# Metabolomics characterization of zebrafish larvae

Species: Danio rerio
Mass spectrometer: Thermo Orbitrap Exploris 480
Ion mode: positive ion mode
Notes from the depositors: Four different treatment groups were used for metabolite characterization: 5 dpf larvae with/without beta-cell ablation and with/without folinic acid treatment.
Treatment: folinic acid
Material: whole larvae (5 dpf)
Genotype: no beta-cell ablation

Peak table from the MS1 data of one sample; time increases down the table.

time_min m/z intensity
2.26 622.406 9.9e4
2.26 452.373 9.9e4
2.26 291.232 8.9e4
2.26 571.270 8.3e4
2.26 137.587 8.3e4
2.26 436.146 8.0e4
2.26 683.544 7.8e4
2.28 453.356 2.3e5
2.28 564.355 2.2e5
2.28 484.399 9.2e4
2.29 229.079 1.2e5
2.30 293.175 3.1e5
2.30 269.086 3.0e5
2.30 258.170 2.7e5
2.30 311.222 2.3e5
2.30 274.084 2.2e5
2.30 427.353 2.2e5
2.30 209.117 2.1e5
2.30 390.195 2.1e5
2.30 256.154 1.8e5
2.30 255.196 1.8e5
2.30 184.100 1.8e5
2.30 265.180 1.7e5
2.30 366.249 1.6e5
2.30 310.200 1.5e5
2.30 232.170 1.5e5
2.30 403.134 1.4e5
2.30 316.248 1.4e5
2.30 297.206 1.4e5
2.30 326.205 1.4e5
2.30 201.033 1.3e5
2.30 223.112 1.3e5
2.30 323.222 1.1e5
2.30 236.128 1.1e5
2.30 401.332 1.1e5
2.30 346.259 1.1e5
2.30 358.259 1.0e5
2.30 344.207 1.0e5
2.30 343.169 9.6e4
2.30 299.222 9.5e4
